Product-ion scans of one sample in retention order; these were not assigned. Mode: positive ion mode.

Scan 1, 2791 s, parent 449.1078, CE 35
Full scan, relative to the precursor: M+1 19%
[287.0859, 100] / [431.1879, 5]

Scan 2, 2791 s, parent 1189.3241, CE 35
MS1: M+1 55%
[846.1169, 100] / [1088.3270, 72] / [1130.9246, 48]

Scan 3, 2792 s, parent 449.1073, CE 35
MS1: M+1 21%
[287.1139, 100]

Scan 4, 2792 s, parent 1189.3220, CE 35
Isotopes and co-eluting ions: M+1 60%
[609.0249, 42] / [721.2554, 41] / [792.4742, 56] / [816.3564, 100]
[924.1158, 66] / [969.7988, 62] / [972.0411, 15] / [1057.9546, 50]
[1166.9563, 23]

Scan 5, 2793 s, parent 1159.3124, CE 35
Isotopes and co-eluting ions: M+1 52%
[553.5818, 60] / [709.8132, 46] / [797.4352, 18] / [868.2938, 35]
[987.8811, 30] / [998.7810, 52] / [1074.1282, 91] / [1098.3591, 100]
[1116.4978, 30]

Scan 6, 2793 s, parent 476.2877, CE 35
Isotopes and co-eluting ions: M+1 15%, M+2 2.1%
[236.7565, 6] / [442.3953, 10] / [443.0214, 100]

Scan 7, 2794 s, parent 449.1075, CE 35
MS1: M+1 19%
[287.0794, 100] / [431.1961, 6]

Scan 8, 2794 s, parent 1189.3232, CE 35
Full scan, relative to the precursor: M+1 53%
[530.1176, 22] / [997.5328, 47] / [1012.4374, 36] / [1015.6533, 69]
[1043.9667, 100] / [1052.7482, 59] / [1087.4896, 35] / [1129.3916, 14]
[1138.6315, 39]

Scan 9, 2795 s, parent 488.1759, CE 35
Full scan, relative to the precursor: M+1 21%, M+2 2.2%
[165.8087, 5] / [211.9841, 5] / [301.1144, 6] / [335.1049, 8]
[339.2188, 11] / [340.0837, 11] / [344.3013, 12] / [359.1045, 43]
[373.4077, 6] / [398.2905, 5] / [413.2169, 9] / [414.3210, 5]
[416.1768, 12] / [421.2867, 8] / [427.9419, 5] / [433.1326, 6]
[443.2784, 5] / [444.3076, 10] / [452.2688, 23] / [460.1863, 27]
[470.2490, 100] / [470.9106, 7]

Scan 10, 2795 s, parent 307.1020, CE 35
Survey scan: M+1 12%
[108.9704, 5] / [163.0391, 14] / [205.1937, 29] / [219.2238, 6]
[247.1000, 9] / [261.0352, 8] / [263.2026, 7] / [271.0278, 19]
[279.0449, 4] / [289.1363, 100] / [292.1212, 42]

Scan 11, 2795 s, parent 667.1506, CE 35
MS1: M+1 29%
[287.1057, 100] / [535.0777, 49]

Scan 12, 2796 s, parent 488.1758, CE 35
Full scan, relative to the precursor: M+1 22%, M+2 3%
[141.9373, 5] / [256.1548, 10] / [276.2614, 4] / [318.3219, 7]
[324.9476, 8] / [335.3315, 16] / [339.1461, 7] / [340.1436, 8]
[341.3019, 4] / [359.2004, 75] / [374.4281, 5] / [411.3792, 6]
[416.0230, 5] / [438.3678, 4] / [442.2032, 8] / [444.3710, 17]
[452.0989, 20] / [454.4536, 13] / [470.1424, 100] / [471.1833, 13]

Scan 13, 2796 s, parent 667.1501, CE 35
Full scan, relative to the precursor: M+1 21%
[287.1008, 100] / [535.0473, 56]

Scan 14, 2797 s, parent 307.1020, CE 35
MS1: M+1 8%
[126.9470, 9] / [144.9189, 15] / [163.0275, 11] / [186.9336, 9]
[204.9356, 44] / [247.1710, 4] / [271.0170, 10] / [289.0112, 100]
[292.0728, 7]

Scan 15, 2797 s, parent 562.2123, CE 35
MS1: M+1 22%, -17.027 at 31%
[162.9081, 5] / [176.9938, 9] / [265.0860, 4] / [285.0078, 8]
[302.9642, 8] / [320.2009, 6] / [320.9290, 93] / [338.0790, 13]
[338.9563, 100] / [367.2366, 5] / [368.2294, 5] / [368.8964, 5]
[400.3089, 4] / [405.0550, 8] / [422.7112, 5] / [460.3138, 14]
[473.2568, 7] / [517.1832, 5] / [543.2145, 4] / [544.3167, 27]

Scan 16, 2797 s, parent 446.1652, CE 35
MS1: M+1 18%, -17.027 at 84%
[180.9158, 26] / [189.1183, 14] / [205.0433, 18] / [270.9586, 7]
[313.6607, 6] / [322.0366, 6] / [373.0214, 7] / [375.0901, 12]
[392.8902, 30] / [408.8691, 11] / [410.6596, 14] / [418.4000, 10]
[426.4576, 4] / [428.2358, 55] / [429.2246, 100]

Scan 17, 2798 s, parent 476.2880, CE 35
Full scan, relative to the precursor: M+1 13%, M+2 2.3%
[235.0403, 7] / [279.0206, 4] / [440.9966, 100]

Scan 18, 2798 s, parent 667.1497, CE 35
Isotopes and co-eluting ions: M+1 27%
[287.0905, 100] / [535.0350, 70]

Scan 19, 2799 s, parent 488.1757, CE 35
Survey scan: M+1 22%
[249.1599, 6] / [275.1774, 4] / [279.9922, 8] / [289.0447, 4]
[306.8818, 4] / [335.1465, 5] / [340.2637, 5] / [344.0028, 8]
[347.3000, 5] / [349.2967, 5] / [359.2273, 37] / [366.2075, 4]
[416.1334, 28] / [430.2562, 5] / [444.0966, 14] / [452.5428, 13]
[456.1684, 8] / [457.2157, 5] / [469.6985, 33] / [470.3392, 100]
[471.3153, 14] / [474.3242, 6]

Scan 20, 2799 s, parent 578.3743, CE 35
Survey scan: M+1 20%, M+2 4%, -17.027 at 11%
[561.1553, 100]

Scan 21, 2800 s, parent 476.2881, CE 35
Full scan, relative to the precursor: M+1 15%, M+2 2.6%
[234.9728, 8] / [279.0112, 5] / [440.4176, 10] / [441.0245, 100]

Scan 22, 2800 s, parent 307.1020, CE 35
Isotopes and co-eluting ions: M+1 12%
[126.8772, 12] / [144.8818, 9] / [162.9415, 14] / [186.9892, 6]
[205.0147, 53] / [271.3086, 10] / [289.0126, 100] / [292.1808, 7]

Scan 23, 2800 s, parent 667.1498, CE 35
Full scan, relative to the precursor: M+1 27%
[287.0461, 100] / [288.1113, 34] / [535.0908, 68] / [536.1127, 41]

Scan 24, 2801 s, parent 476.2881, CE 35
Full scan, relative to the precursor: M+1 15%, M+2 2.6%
[235.1118, 4] / [236.1160, 4] / [441.2489, 40] / [442.0819, 100]

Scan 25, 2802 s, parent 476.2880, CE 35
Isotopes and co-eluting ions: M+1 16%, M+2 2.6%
[234.9718, 6] / [278.9930, 5] / [440.9828, 100]

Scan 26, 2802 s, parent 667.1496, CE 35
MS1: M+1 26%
[287.0756, 100] / [288.1141, 38] / [535.1394, 62] / [536.0560, 45]

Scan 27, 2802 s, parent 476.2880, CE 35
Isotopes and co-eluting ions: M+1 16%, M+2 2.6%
[441.3376, 27] / [442.0555, 100]

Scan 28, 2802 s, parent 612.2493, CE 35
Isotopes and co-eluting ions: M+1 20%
[209.9904, 4] / [287.0681, 8] / [287.9386, 5] / [308.1973, 6]
[311.9185, 6] / [318.1520, 20] / [358.0792, 10] / [363.9393, 6]
[377.3674, 7] / [436.3583, 10] / [449.3936, 5] / [508.3677, 5]
[546.2871, 16] / [550.7924, 6] / [552.3040, 5] / [568.4170, 7]
[569.0898, 7] / [592.4210, 7] / [594.2045, 100] / [597.9396, 18]

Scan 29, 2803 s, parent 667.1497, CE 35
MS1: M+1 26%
[287.0635, 100] / [288.0528, 35] / [535.0731, 68] / [536.0703, 42]

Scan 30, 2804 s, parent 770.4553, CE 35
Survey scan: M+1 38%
[234.9816, 12] / [278.9574, 14] / [322.9901, 11] / [367.0547, 15]
[410.9395, 10] / [455.1226, 5] / [674.9520, 19] / [716.5769, 19]
[717.2437, 100]

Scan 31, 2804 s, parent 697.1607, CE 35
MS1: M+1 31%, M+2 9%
[302.0772, 6] / [317.1177, 100] / [479.1191, 5] / [565.0475, 38]
[611.0558, 10]

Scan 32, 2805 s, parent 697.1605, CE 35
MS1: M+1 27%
[302.0475, 6] / [317.0869, 100] / [479.0662, 5] / [521.0648, 5]
[565.1121, 33] / [611.0934, 9]

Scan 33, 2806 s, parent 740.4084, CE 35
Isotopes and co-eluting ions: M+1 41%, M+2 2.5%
[234.9410, 11] / [248.8889, 6] / [278.9340, 9] / [293.1638, 6]
[323.0162, 7] / [335.0050, 6] / [336.9888, 5] / [367.1444, 7]
[379.0010, 4] / [381.1265, 5] / [645.0892, 5] / [659.1955, 5]
[686.9270, 100] / [722.3120, 12]

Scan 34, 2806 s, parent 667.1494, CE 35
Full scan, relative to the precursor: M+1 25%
[287.1378, 94] / [288.0914, 57] / [289.0545, 60] / [535.0508, 19]
[536.1322, 32] / [537.1284, 100]

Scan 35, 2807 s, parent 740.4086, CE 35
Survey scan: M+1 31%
[234.9201, 13] / [249.0045, 7] / [278.8712, 13] / [293.0698, 7]
[323.0768, 9] / [335.0136, 6] / [336.9086, 6] / [367.0787, 7]
[380.9473, 8] / [425.0195, 5] / [554.9238, 4] / [599.0341, 7]
[645.0035, 8] / [659.0198, 7] / [686.4415, 22] / [687.0805, 100]
[722.3633, 13]

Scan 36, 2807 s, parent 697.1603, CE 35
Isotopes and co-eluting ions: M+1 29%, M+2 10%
[302.1208, 6] / [317.1135, 100] / [479.1902, 4] / [565.0884, 36]
[611.0147, 10]

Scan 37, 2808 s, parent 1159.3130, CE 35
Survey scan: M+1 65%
[796.4129, 48] / [820.3610, 28] / [840.2915, 24] / [885.2815, 100]
[997.3833, 95] / [1097.1552, 29] / [1115.8518, 60]

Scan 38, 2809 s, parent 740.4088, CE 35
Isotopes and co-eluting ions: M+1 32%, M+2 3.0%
[234.9987, 12] / [246.9867, 5] / [248.9395, 7] / [278.9787, 11]
[293.0417, 7] / [322.9059, 9] / [335.0675, 6] / [336.8789, 6]
[367.0627, 7] / [380.9464, 6] / [410.9182, 4] / [599.0613, 5]
[659.1522, 5] / [686.2770, 15] / [687.0646, 100] / [722.2874, 10]

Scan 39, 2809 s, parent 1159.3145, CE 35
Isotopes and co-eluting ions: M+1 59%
[647.1687, 60] / [685.5117, 22] / [832.9777, 100] / [845.2037, 70]
[932.0748, 17] / [979.4310, 22] / [1027.0389, 31]

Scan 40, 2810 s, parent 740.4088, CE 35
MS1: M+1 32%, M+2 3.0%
[235.1791, 6] / [236.1157, 4] / [248.9926, 5] / [279.0504, 6]
[293.0867, 4] / [336.9973, 6] / [367.1778, 4] / [556.0472, 5]
[599.9981, 5] / [660.1240, 6] / [686.7611, 15] / [687.3663, 18]
[687.9822, 100] / [723.4154, 12]

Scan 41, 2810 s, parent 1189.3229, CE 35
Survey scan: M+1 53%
[435.3293, 100]

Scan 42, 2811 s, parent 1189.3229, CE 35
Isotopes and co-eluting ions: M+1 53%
[483.4691, 28] / [537.0531, 52] / [570.4897, 22] / [735.2226, 73]
[888.6219, 20] / [937.9288, 100] / [1009.3179, 37] / [1052.4176, 77]
[1114.7170, 25] / [1146.8939, 22] / [1154.6417, 41] / [1157.2390, 40]

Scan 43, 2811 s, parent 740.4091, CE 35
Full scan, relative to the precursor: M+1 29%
[234.9932, 7] / [236.0370, 4] / [249.0150, 6] / [278.8974, 8]
[336.9899, 5] / [367.0536, 4] / [379.0702, 4] / [599.9555, 7]
[659.9382, 5] / [686.8876, 19] / [688.0515, 100] / [723.2929, 11]

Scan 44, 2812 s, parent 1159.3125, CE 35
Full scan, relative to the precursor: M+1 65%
[543.1295, 87] / [561.3004, 41] / [994.1421, 35] / [1099.1550, 26]
[1141.4939, 100]

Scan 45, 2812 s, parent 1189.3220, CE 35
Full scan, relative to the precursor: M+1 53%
[857.9749, 100] / [1145.8896, 43]

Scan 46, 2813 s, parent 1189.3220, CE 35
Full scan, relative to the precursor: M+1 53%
[653.1978, 30] / [775.8444, 13] / [810.3110, 22] / [898.3383, 36]
[962.4778, 45] / [986.3782, 31] / [1013.4844, 29] / [1017.7505, 14]
[1028.4624, 12] / [1058.4215, 46] / [1095.7662, 25] / [1145.7209, 15]
[1151.8652, 100] / [1171.7551, 22]

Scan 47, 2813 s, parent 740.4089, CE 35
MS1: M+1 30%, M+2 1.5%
[234.9092, 10] / [236.0798, 5] / [249.0699, 6] / [278.9185, 6]
[279.9565, 5] / [293.0177, 6] / [294.0344, 4] / [324.1191, 5]
[382.0502, 4] / [645.9644, 4] / [686.9960, 17] / [687.9900, 100]
[723.2526, 12]

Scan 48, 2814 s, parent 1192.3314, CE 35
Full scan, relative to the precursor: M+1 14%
[398.9205, 32] / [882.1204, 100] / [1028.6198, 16] / [1060.0627, 78]
[1148.2523, 30]

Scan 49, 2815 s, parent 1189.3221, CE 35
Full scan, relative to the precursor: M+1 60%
[476.8322, 69] / [672.0706, 45] / [713.3907, 53] / [720.0508, 100]
[742.6761, 55] / [957.1196, 34] / [1145.6736, 36]

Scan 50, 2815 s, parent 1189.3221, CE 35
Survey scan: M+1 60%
[771.4951, 28] / [842.0686, 42] / [899.3146, 100] / [1015.6655, 32]
[1040.3481, 38] / [1147.2721, 47] / [1159.4143, 23] / [1172.9131, 55]

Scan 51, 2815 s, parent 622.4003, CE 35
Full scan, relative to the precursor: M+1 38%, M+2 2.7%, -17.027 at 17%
[309.2029, 5] / [605.1445, 100]

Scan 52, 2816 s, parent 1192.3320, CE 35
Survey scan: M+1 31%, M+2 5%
[448.4062, 100] / [595.2513, 38] / [597.0249, 86] / [653.3335, 71]
[898.3678, 35] / [921.0988, 35] / [1033.5112, 29]

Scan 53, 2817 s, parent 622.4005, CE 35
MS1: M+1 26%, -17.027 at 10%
[605.1309, 100]

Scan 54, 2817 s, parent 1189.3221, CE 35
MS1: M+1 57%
[586.5900, 41] / [636.4806, 41] / [856.7241, 42] / [878.4260, 62]
[887.9774, 100] / [1015.9119, 80] / [1025.1953, 72] / [1172.4977, 27]

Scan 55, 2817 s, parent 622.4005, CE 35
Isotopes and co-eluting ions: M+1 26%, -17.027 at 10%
[606.1378, 100]

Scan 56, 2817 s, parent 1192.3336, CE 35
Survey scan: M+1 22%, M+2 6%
[803.6119, 88] / [905.6031, 100]

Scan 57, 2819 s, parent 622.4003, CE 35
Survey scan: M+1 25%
[309.1998, 4] / [604.6535, 9] / [605.2645, 100]

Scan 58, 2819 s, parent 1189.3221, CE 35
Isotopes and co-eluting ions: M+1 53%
[647.2681, 67] / [899.9011, 84] / [970.5223, 77] / [1028.9113, 100]
[1147.5332, 61]

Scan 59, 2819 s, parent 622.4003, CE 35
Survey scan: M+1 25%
[605.5954, 15] / [606.2431, 100]

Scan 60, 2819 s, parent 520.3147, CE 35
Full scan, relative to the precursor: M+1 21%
[191.0542, 8] / [234.9676, 12] / [279.0006, 8] / [322.9465, 5]
[367.0490, 5] / [485.0090, 100]

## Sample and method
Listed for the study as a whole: Petroselinum crispum, blank sample
Mass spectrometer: LTQ-FT (Thermo Fisher Scientific)
Sample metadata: organism: Petroselinum crispum; treatment: greenhouse grown; cultivar: Paramount; tissue: shoot
Title: LC-MS analysis of parsley
Accession: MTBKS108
